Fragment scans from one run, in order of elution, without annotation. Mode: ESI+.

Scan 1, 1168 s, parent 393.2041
(393.207, 999), (391.259, 189), (390.269, 15), (362.882, 17), (337.064, 15), (334.177, 18), (332.004, 16), (327.112, 20), (313.121, 16), (296.856, 21), (286.809, 16), (285.993, 17), (284.162, 15), (272.291, 15), (253.141, 16), (248.156, 22), (239.177, 23), (234.967, 21), (231.205, 15), (219.865, 19), (209.190, 22), (197.126, 16), (181.083, 16), (166.207, 15), (145.095, 16), (144.119, 16), (139.154, 18), (133.080, 15).

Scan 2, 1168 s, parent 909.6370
(909.649, 999), (888.947, 65), (772.846, 64), (770.859, 94), (770.495, 66), (702.868, 89), (634.884, 114), (629.096, 66), (561.322, 71), (560.106, 70), (481.311, 71), (469.329, 140), (466.324, 88), (465.332, 151), (455.360, 90), (442.306, 69), (439.142, 76), (421.225, 67), (362.932, 70), (294.940, 85), (262.150, 72), (259.132, 71), (226.947, 241), (186.107, 69), (174.078, 66), (174.047, 70), (168.135, 64), (70.957, 75).

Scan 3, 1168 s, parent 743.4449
(743.454, 999), (707.969, 70), (704.615, 68), (703.369, 81), (674.869, 73), (672.945, 82), (672.389, 96), (641.487, 90), (603.346, 70), (582.404, 79), (581.404, 123), (569.396, 93), (492.402, 73), (471.996, 84), (440.428, 70), (417.135, 71), (391.257, 79), (379.287, 68), (321.246, 71), (306.277, 73), (278.122, 84), (245.142, 75), (236.241, 78), (226.950, 95), (205.054, 82), (170.965, 79), (128.047, 78), (127.038, 78).

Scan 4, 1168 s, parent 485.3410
(485.348, 999), (483.351, 159), (483.303, 64), (483.255, 76), (482.461, 90), (482.371, 109), (482.299, 88), (450.767, 73), (448.327, 66), (444.308, 83), (443.805, 62), (443.293, 64), (442.296, 143), (441.295, 230), (436.784, 80), (403.317, 66), (401.257, 66), (356.766, 81), (349.190, 64), (301.137, 66), (281.187, 66), (274.077, 80), (265.957, 104), (216.919, 66), (207.174, 76), (178.165, 81), (133.084, 78), (123.045, 95).

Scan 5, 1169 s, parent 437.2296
(437.234, 999), (435.319, 143), (423.370, 71), (421.359, 161), (418.380, 63), (417.168, 71), (385.765, 67), (384.292, 69), (379.299, 69), (376.166, 83), (375.358, 63), (371.156, 123), (366.299, 92), (358.366, 67), (357.349, 187), (347.734, 65), (340.776, 67), (329.247, 69), (289.071, 85), (251.276, 69), (235.165, 69), (232.890, 87), (201.168, 65), (189.165, 83), (183.089, 76), (162.132, 67), (159.158, 78), (95.076, 67).

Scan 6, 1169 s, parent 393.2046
(393.208, 999), (391.257, 170), (391.107, 17), (390.836, 19), (387.185, 16), (378.303, 14), (371.011, 18), (370.225, 15), (337.134, 20), (324.665, 14), (306.023, 18), (276.988, 14), (261.055, 17), (251.175, 15), (240.963, 16), (228.835, 15), (226.744, 15), (226.193, 22), (200.029, 14), (158.961, 15), (145.098, 15), (142.962, 15), (140.998, 15), (137.868, 16), (134.997, 16), (127.152, 16), (123.118, 19), (90.964, 17).

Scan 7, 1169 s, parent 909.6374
(909.641, 999), (783.472, 72), (777.278, 98), (702.874, 129), (641.507, 74), (634.881, 94), (605.440, 92), (509.350, 69), (507.371, 66), (496.398, 71), (485.364, 102), (479.437, 75), (465.338, 98), (465.298, 85), (464.803, 66), (455.342, 71), (437.076, 69), (424.317, 71), (404.353, 66), (362.925, 68), (355.155, 78), (353.245, 71), (227.957, 66), (226.948, 192), (213.240, 78), (209.098, 90), (206.839, 66), (158.965, 74).

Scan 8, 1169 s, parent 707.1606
(707.167, 999), (705.585, 126), (705.478, 293), (705.411, 144), (704.210, 187), (688.677, 90), (677.436, 102), (674.435, 90), (673.436, 96), (672.926, 148), (672.427, 201), (670.464, 108), (590.325, 90), (569.189, 100), (497.387, 90), (493.294, 98), (431.913, 104), (428.097, 98), (372.112, 98), (365.967, 92), (362.923, 126), (293.157, 90), (292.098, 88), (265.950, 102), (247.138, 110), (226.950, 303), (217.108, 138), (207.203, 90).

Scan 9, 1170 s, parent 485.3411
(485.346, 999), (483.328, 162), (483.278, 65), (483.247, 65), (482.792, 69), (482.443, 70), (482.353, 77), (466.443, 74), (465.292, 79), (454.841, 70), (454.774, 77), (445.946, 74), (443.377, 67), (442.301, 139), (441.297, 373), (405.358, 70), (384.866, 65), (349.179, 77), (345.148, 86), (334.158, 112), (229.058, 72), (226.843, 79), (209.067, 86), (208.181, 76), (208.061, 77), (194.153, 67), (179.058, 70), (149.134, 77).

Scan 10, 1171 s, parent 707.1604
(707.167, 999), (705.469, 150), (705.219, 126), (704.201, 57), (703.200, 72), (687.498, 41), (673.422, 40), (672.936, 75), (672.426, 110), (641.496, 65), (641.447, 38), (465.155, 39), (447.120, 39), (438.279, 48), (432.915, 59), (431.902, 42), (430.908, 62), (426.193, 38), (383.868, 51), (369.077, 37), (366.352, 38), (340.299, 49), (330.925, 39), (302.050, 37), (265.957, 55), (239.190, 37), (226.950, 72), (158.959, 62).

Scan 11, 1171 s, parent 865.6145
(865.625, 999), (863.778, 134), (862.745, 94), (861.661, 86), (795.465, 86), (768.007, 119), (701.165, 86), (612.430, 84), (593.266, 111), (516.889, 96), (499.917, 107), (449.387, 90), (443.334, 88), (443.298, 128), (442.304, 207), (441.294, 311), (388.840, 94), (381.084, 90), (362.921, 123), (326.979, 102), (320.864, 86), (311.093, 100), (279.125, 92), (243.940, 90), (226.950, 207), (226.888, 115), (187.040, 102), (139.112, 102).

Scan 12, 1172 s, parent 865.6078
(863.759, 845), (861.966, 670), (861.587, 587), (795.576, 690), (795.122, 495), (607.412, 474), (593.276, 495), (586.329, 495), (542.457, 515), (464.847, 536), (455.280, 505), (451.345, 556), (451.267, 484), (447.326, 999), (445.258, 567), (443.297, 690), (442.296, 639), (441.294, 741), (437.864, 495), (378.231, 536), (349.184, 556), (336.919, 608), (333.937, 453), (226.954, 628), (217.101, 690), (198.045, 577), (159.968, 484), (129.987, 484).

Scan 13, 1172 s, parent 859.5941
(857.713, 41), (857.513, 41), (855.531, 38), (852.578, 44), (827.623, 41), (791.080, 39), (769.752, 41), (729.963, 47), (653.431, 42), (529.294, 41), (523.358, 38), (498.921, 39), (455.263, 55), (447.895, 38), (443.294, 70), (442.299, 454), (441.295, 999), (439.271, 37), (438.209, 47), (437.081, 39), (414.470, 41), (399.199, 37), (377.326, 38), (362.920, 66), (315.158, 40), (301.207, 41), (226.951, 73), (158.961, 74).

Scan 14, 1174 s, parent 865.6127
(865.622, 999), (863.735, 71), (863.588, 49), (863.476, 57), (862.230, 48), (829.193, 55), (694.426, 51), (593.278, 64), (591.851, 52), (448.348, 56), (447.322, 49), (442.304, 106), (441.295, 158), (434.306, 50), (431.321, 51), (422.115, 50), (417.121, 50), (380.868, 51), (359.185, 57), (301.217, 49), (294.935, 55), (284.959, 60), (265.957, 54), (261.124, 52), (227.958, 62), (226.954, 73), (205.195, 54), (179.000, 50).

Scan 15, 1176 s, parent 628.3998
(628.407, 999), (626.889, 75), (626.426, 144), (625.931, 86), (625.625, 91), (625.412, 97), (624.624, 139), (598.381, 100), (591.701, 79), (591.313, 106), (568.021, 84), (455.149, 88), (367.253, 75), (357.143, 108), (353.395, 73), (335.276, 84), (335.091, 82), (291.096, 71), (287.980, 82), (274.078, 71), (226.945, 144), (221.154, 71), (221.119, 93), (218.914, 73), (211.156, 71), (186.113, 95), (176.075, 73), (173.077, 146).

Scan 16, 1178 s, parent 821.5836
(821.588, 999), (819.533, 46), (805.529, 35), (776.656, 38), (685.427, 45), (650.918, 44), (648.929, 38), (555.096, 38), (511.301, 41), (473.095, 35), (430.903, 52), (430.249, 36), (401.941, 41), (401.329, 45), (395.283, 36), (381.296, 79), (379.911, 43), (362.928, 39), (313.276, 35), (265.957, 35), (257.012, 44), (253.106, 37), (242.914, 36), (226.953, 82), (217.103, 70), (192.026, 37), (106.947, 34), (97.960, 45).

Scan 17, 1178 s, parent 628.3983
(625.487, 582), (625.223, 506), (622.444, 645), (597.401, 645), (592.774, 582), (586.279, 506), (575.572, 569), (563.474, 519), (492.879, 557), (486.896, 519), (478.303, 708), (477.434, 557), (477.305, 999), (477.279, 809), (454.179, 506), (450.163, 632), (402.358, 671), (377.243, 506), (351.093, 569), (339.029, 506), (313.107, 557), (223.153, 620), (217.100, 582), (216.912, 506), (210.996, 531), (172.135, 607), (159.130, 531), (158.972, 595).

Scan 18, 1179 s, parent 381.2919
(381.296, 999), (379.330, 37), (379.211, 32), (379.181, 34), (378.317, 46), (358.034, 41), (354.203, 51), (339.763, 39), (335.969, 33), (332.389, 41), (315.105, 70), (293.123, 35), (274.938, 32), (270.988, 32), (264.948, 48), (254.895, 43), (244.218, 32), (243.937, 43), (226.947, 96), (217.047, 32), (202.013, 36), (195.857, 41), (181.954, 32), (159.882, 36), (158.967, 35), (112.100, 50), (109.100, 42), (106.949, 34).

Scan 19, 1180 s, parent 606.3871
(606.392, 999), (604.508, 106), (604.418, 111), (604.384, 147), (603.901, 84), (603.404, 109), (600.558, 66), (595.443, 86), (571.154, 79), (536.356, 83), (535.379, 141), (515.360, 82), (505.544, 66), (470.916, 70), (470.342, 74), (469.919, 67), (401.930, 63), (396.764, 82), (339.249, 68), (226.951, 124), (207.028, 70), (197.898, 82), (184.892, 71), (173.076, 109), (158.961, 68), (144.178, 73), (135.175, 90), (131.003, 63).

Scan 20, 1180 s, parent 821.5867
(821.594, 999), (818.815, 55), (818.371, 48), (802.460, 52), (727.200, 51), (685.437, 69), (652.514, 43), (648.868, 43), (606.273, 46), (511.860, 72), (501.266, 46), (498.875, 47), (467.299, 45), (463.289, 59), (450.281, 47), (441.305, 91), (430.912, 63), (405.326, 43), (401.142, 66), (399.139, 49), (381.301, 116), (343.135, 52), (312.059, 57), (294.942, 46), (227.954, 48), (226.954, 155), (217.108, 51), (94.009, 67).

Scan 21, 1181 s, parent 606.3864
(606.393, 999), (604.516, 95), (604.396, 106), (603.460, 89), (603.396, 182), (564.477, 93), (564.013, 93), (537.383, 93), (501.355, 87), (468.996, 82), (468.074, 83), (439.217, 83), (439.146, 97), (404.905, 85), (319.209, 85), (287.240, 83), (265.959, 127), (264.181, 114), (254.142, 83), (253.058, 83), (243.947, 87), (226.952, 144), (177.077, 108), (173.073, 83), (162.013, 104), (157.118, 87), (129.171, 106), (117.862, 87).

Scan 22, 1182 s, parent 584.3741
(584.380, 999), (582.429, 154), (573.885, 111), (547.345, 101), (521.202, 101), (513.357, 104), (508.104, 101), (449.350, 113), (447.908, 164), (433.369, 111), (431.891, 116), (429.272, 116), (392.113, 104), (391.117, 118), (385.191, 118), (379.122, 125), (309.075, 128), (305.255, 121), (281.241, 116), (261.149, 101), (255.156, 106), (226.952, 212), (199.147, 109), (176.998, 121), (173.075, 205), (160.966, 140), (158.964, 191), (93.072, 113).

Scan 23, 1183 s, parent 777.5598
(777.567, 999), (775.518, 185), (758.594, 100), (716.464, 88), (610.507, 79), (577.983, 81), (561.828, 79), (482.376, 107), (440.161, 86), (433.327, 95), (422.225, 83), (415.291, 100), (373.165, 85), (369.197, 81), (362.919, 83), (338.060, 107), (324.171, 81), (321.332, 95), (241.099, 88), (230.033, 79), (226.952, 107), (218.107, 111), (217.100, 92), (184.070, 92), (173.075, 83), (158.963, 115), (158.073, 85), (151.075, 79).

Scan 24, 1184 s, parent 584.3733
(584.382, 999), (582.410, 116), (581.340, 46), (573.889, 40), (550.343, 40), (547.335, 47), (541.025, 40), (536.378, 40), (518.229, 49), (517.387, 41), (498.898, 37), (452.079, 39), (451.064, 63), (447.903, 60), (447.860, 39), (430.913, 64), (423.891, 41), (400.106, 37), (391.130, 55), (391.106, 44), (362.919, 83), (353.305, 40), (265.979, 44), (255.131, 43), (229.079, 45), (226.950, 124), (218.778, 37), (158.964, 80).

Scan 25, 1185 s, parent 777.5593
(777.566, 999), (775.489, 61), (774.577, 62), (774.084, 70), (742.961, 66), (713.374, 65), (641.560, 54), (627.534, 66), (545.268, 56), (517.250, 65), (514.903, 61), (448.340, 57), (441.289, 56), (434.321, 70), (417.273, 61), (401.312, 65), (389.239, 56), (371.148, 58), (365.286, 57), (361.306, 57), (306.890, 54), (294.932, 94), (282.958, 56), (261.129, 61), (224.132, 56), (174.956, 67), (145.967, 71), (118.117, 68).

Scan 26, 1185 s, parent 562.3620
(562.362, 999), (560.410, 82), (560.374, 171), (559.874, 84), (559.506, 89), (559.386, 132), (558.829, 77), (525.850, 82), (525.393, 91), (521.232, 75), (460.688, 80), (460.326, 86), (454.166, 87), (440.389, 75), (430.917, 92), (428.298, 79), (427.289, 77), (283.270, 79), (229.163, 94), (226.950, 253), (225.117, 75), (221.933, 87), (217.205, 79), (216.045, 96), (173.050, 80), (161.122, 80), (158.973, 77), (68.978, 77).

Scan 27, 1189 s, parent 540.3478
(540.354, 999), (538.594, 27), (537.876, 54), (537.406, 33), (537.336, 34), (529.869, 27), (484.388, 28), (479.359, 62), (470.330, 27), (469.348, 31), (461.334, 30), (441.296, 144), (404.922, 44), (345.244, 33), (337.137, 47), (333.937, 27), (333.184, 32), (320.173, 32), (298.160, 34), (283.267, 32), (265.957, 80), (265.010, 27), (261.133, 31), (231.118, 30), (224.145, 27), (173.079, 27), (155.042, 29), (133.080, 27).

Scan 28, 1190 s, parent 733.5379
(733.539, 999), (731.554, 84), (731.511, 88), (730.543, 88), (729.503, 82), (714.663, 82), (713.669, 86), (702.861, 97), (687.581, 89), (676.525, 80), (670.214, 103), (669.524, 82), (668.458, 82), (666.519, 89), (525.842, 95), (498.367, 141), (467.898, 82), (465.287, 135), (430.912, 122), (404.221, 95), (310.020, 84), (301.156, 101), (297.271, 89), (291.133, 82), (236.149, 99), (226.950, 335), (158.966, 234), (67.036, 88).

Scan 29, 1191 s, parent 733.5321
(729.571, 415), (726.250, 369), (713.822, 438), (672.938, 392), (665.473, 338), (644.548, 338), (633.679, 369), (577.339, 438), (527.880, 423), (523.367, 392), (499.348, 338), (499.233, 430), (498.387, 346), (476.323, 438), (462.871, 515), (461.942, 361), (353.115, 369), (294.936, 600), (290.967, 361), (249.227, 500), (246.123, 338), (236.149, 784), (228.954, 354), (226.949, 999), (217.107, 361), (183.095, 446), (158.962, 561), (135.989, 361).

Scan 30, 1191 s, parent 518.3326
(516.371, 630), (515.502, 600), (515.447, 953), (514.607, 645), (499.393, 692), (494.419, 676), (481.249, 645), (478.345, 600), (477.399, 707), (477.327, 676), (476.336, 600), (460.023, 630), (453.354, 707), (449.173, 830), (401.282, 600), (385.911, 615), (381.287, 600), (371.035, 753), (315.113, 753), (313.298, 615), (311.181, 645), (291.164, 692), (242.929, 999), (235.169, 600), (235.129, 600), (232.934, 861), (226.949, 615), (166.090, 984).

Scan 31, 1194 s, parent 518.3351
(518.336, 999), (516.384, 166), (516.298, 80), (516.196, 101), (515.518, 91), (515.359, 138), (508.340, 158), (496.154, 91), (488.347, 88), (471.288, 78), (469.910, 80), (469.363, 76), (458.039, 108), (451.087, 123), (441.422, 82), (395.212, 84), (388.969, 88), (386.176, 93), (383.082, 102), (296.163, 75), (285.193, 76), (261.118, 95), (235.128, 82), (232.214, 117), (226.947, 91), (174.965, 75), (90.976, 93), (88.122, 114).

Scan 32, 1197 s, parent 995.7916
(512.409, 31), (511.402, 102), (510.400, 355), (509.485, 32), (509.396, 999), (505.440, 37), (226.951, 54).

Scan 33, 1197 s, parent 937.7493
(937.758, 70), (511.408, 103), (510.398, 349), (509.397, 999), (509.305, 35), (467.383, 38), (449.371, 54), (449.324, 34), (226.949, 45).

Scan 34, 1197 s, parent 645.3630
(645.368, 93), (643.587, 59), (643.487, 50), (642.907, 56), (642.670, 52), (642.342, 59), (603.456, 49), (512.413, 50), (511.410, 114), (510.456, 86), (510.398, 447), (509.394, 999), (469.929, 50), (450.383, 69), (449.381, 73), (410.382, 78), (409.381, 52), (323.305, 49), (300.996, 76), (295.223, 49), (246.220, 58), (231.926, 58), (227.150, 50), (226.951, 49), (173.069, 69), (163.150, 72), (158.962, 259), (157.083, 121).

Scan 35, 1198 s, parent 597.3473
(597.352, 999), (595.515, 52), (595.370, 54), (562.328, 51), (550.282, 67), (542.297, 52), (539.374, 55), (528.410, 87), (526.395, 97), (525.368, 52), (455.254, 62), (441.164, 51), (406.172, 75), (394.916, 64), (393.162, 57), (365.209, 136), (350.099, 51), (349.102, 167), (340.353, 95), (332.861, 52), (284.263, 65), (270.154, 52), (263.156, 55), (242.920, 67), (226.952, 120), (209.024, 61), (136.119, 66), (129.990, 66).

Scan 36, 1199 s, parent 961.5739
(961.585, 999), (957.637, 90), (828.830, 79), (684.361, 104), (683.354, 223), (627.341, 71), (534.356, 81), (526.373, 72), (525.384, 79), (517.410, 73), (509.389, 226), (479.348, 153), (479.303, 90), (478.398, 113), (476.423, 107), (476.311, 100), (475.316, 113), (473.356, 100), (471.298, 90), (441.281, 75), (296.092, 71), (266.967, 73), (256.751, 73), (226.948, 195), (197.969, 69), (158.962, 73), (154.040, 69), (129.065, 76).

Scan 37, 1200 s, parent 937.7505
(511.402, 107), (510.398, 422), (509.395, 999), (455.312, 33), (451.350, 44), (449.371, 46), (226.945, 52).

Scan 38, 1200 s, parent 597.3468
(597.354, 999), (595.376, 99), (594.458, 77), (594.419, 72), (591.076, 61), (574.046, 62), (542.283, 64), (541.293, 93), (526.384, 77), (512.365, 65), (484.366, 64), (462.990, 67), (457.435, 68), (407.148, 62), (406.171, 62), (405.167, 180), (402.191, 62), (365.213, 89), (350.107, 69), (349.106, 315), (347.196, 59), (340.347, 115), (330.321, 77), (326.936, 92), (322.982, 62), (293.242, 61), (232.175, 61), (158.960, 71).

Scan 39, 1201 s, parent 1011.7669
(528.372, 33), (527.372, 169), (526.454, 31), (526.371, 324), (525.371, 999), (523.365, 33), (510.392, 37), (509.398, 86), (362.921, 36).

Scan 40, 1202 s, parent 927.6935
(927.699, 49), (925.632, 61), (510.393, 73), (509.396, 148), (445.354, 42), (443.304, 60), (442.300, 273), (441.297, 999), (439.351, 43), (261.127, 51), (226.953, 65).

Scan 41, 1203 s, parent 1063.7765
(1063.790, 96), (1042.799, 36), (997.822, 46), (925.521, 34), (872.827, 33), (748.606, 35), (643.525, 32), (639.491, 50), (601.875, 32), (597.216, 33), (580.392, 38), (579.399, 110), (579.333, 44), (578.393, 385), (577.385, 838), (511.407, 135), (510.401, 396), (510.202, 32), (509.398, 999), (468.263, 37), (449.375, 79), (444.429, 37), (430.926, 50), (407.745, 36), (405.297, 36), (222.766, 33), (200.969, 35), (158.960, 38).

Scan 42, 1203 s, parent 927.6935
(927.699, 49), (925.642, 78), (510.395, 38), (509.397, 120), (443.301, 44), (442.301, 298), (441.298, 999), (437.341, 32), (261.132, 55), (226.950, 43).

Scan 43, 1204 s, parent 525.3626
(525.370, 999), (523.501, 52), (523.352, 93), (523.282, 42), (522.467, 45), (522.431, 47), (520.999, 49), (501.384, 41), (486.293, 61), (485.306, 51), (484.355, 50), (483.342, 38), (481.377, 49), (477.272, 38), (468.356, 47), (460.294, 44), (409.382, 50), (396.755, 65), (317.194, 44), (298.347, 47), (267.118, 49), (261.134, 42), (250.250, 43), (226.942, 48), (198.163, 80), (174.079, 62).

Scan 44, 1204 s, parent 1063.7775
(995.805, 32), (579.387, 48), (578.387, 421), (577.385, 729), (577.230, 40), (512.402, 69), (511.401, 37), (510.400, 390), (509.396, 999), (485.666, 30), (442.294, 36), (430.914, 36), (226.949, 48).

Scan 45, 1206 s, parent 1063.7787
(1063.784, 76), (582.849, 37), (579.390, 56), (579.331, 32), (578.386, 305), (577.383, 684), (573.406, 31), (512.412, 41), (511.401, 132), (510.396, 267), (509.396, 999), (430.918, 45), (226.949, 40).

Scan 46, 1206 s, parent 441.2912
(441.297, 999), (439.468, 51), (439.362, 210), (439.270, 58), (438.376, 49), (423.379, 49), (405.366, 50), (404.102, 58), (383.309, 50), (383.252, 59), (375.819, 49), (373.269, 49), (371.160, 55), (362.921, 50), (360.869, 47), (316.937, 86), (301.214, 62), (287.966, 73), (279.219, 46), (279.082, 58), (251.125, 47), (229.137, 55), (226.955, 54), (219.013, 49), (217.203, 83), (211.984, 51), (163.155, 71), (151.109, 51).

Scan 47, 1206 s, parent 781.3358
(779.544, 74), (778.612, 98), (721.592, 70), (695.517, 68), (685.444, 68), (566.868, 57), (509.388, 69), (449.408, 58), (373.269, 57), (296.119, 67), (295.941, 98), (294.938, 987), (293.239, 61), (293.205, 90), (265.950, 56), (226.951, 999), (226.871, 56), (208.113, 61), (191.178, 57), (184.072, 125), (173.077, 80), (158.962, 311), (156.886, 63), (137.128, 58), (135.004, 61), (125.007, 57), (118.121, 63), (68.894, 79).

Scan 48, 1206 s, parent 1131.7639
(1131.760, 43), (1127.734, 57), (996.791, 47), (995.804, 51), (863.737, 44), (820.115, 47), (646.604, 42), (646.372, 242), (645.370, 540), (644.598, 53), (644.537, 43), (644.451, 69), (641.482, 55), (640.502, 60), (639.549, 42), (578.375, 48), (575.363, 42), (511.407, 56), (510.396, 344), (509.395, 999), (430.890, 50), (365.279, 46), (337.032, 45), (327.278, 48), (310.914, 48), (226.950, 130), (158.962, 220), (151.107, 39).

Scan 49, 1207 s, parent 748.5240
(748.533, 999), (746.602, 33), (745.514, 34), (738.548, 39), (712.574, 41), (681.390, 37), (677.541, 37), (633.949, 38), (633.453, 33), (603.993, 34), (593.682, 36), (568.460, 37), (510.394, 66), (509.402, 35), (509.372, 57), (500.379, 37), (495.269, 38), (333.243, 45), (301.255, 37), (281.238, 33), (275.192, 42), (263.081, 37), (261.712, 41), (261.068, 37), (227.912, 37), (226.945, 37), (206.062, 34), (198.973, 34).

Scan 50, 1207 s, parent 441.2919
(441.292, 999), (439.414, 55), (439.369, 57), (439.322, 70), (438.380, 55), (438.226, 92), (437.418, 61), (432.325, 57), (421.356, 68), (417.823, 67), (406.289, 67), (378.331, 71), (378.103, 57), (371.978, 57), (358.170, 85), (343.018, 63), (340.252, 64), (306.899, 65), (278.178, 54), (223.165, 65), (218.254, 54), (191.178, 80), (158.967, 64), (157.973, 82), (147.114, 82), (135.110, 60), (123.118, 60), (119.956, 80).

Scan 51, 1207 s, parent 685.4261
(685.436, 999), (683.450, 83), (682.580, 71), (681.598, 65), (650.919, 101), (643.395, 80), (620.619, 80), (550.352, 66), (547.284, 81), (510.393, 101), (441.298, 81), (434.426, 66), (428.884, 71), (417.925, 73), (416.872, 81), (405.295, 66), (405.206, 65), (376.085, 76), (358.099, 70), (284.162, 88), (234.053, 73), (226.951, 70), (223.052, 78), (222.087, 78), (197.972, 128), (173.074, 75), (106.949, 73), (98.985, 76).

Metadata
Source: Peltigera hymenina (lichen)
Mass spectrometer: maXis
Material: lichen surface scrape
Method: UHPLC C18, Maxis Q-TOF, positive ESI
Extract: 50:50 acetonitrile/water
Study: Peltigera sp Lichen Average Surface Scrape
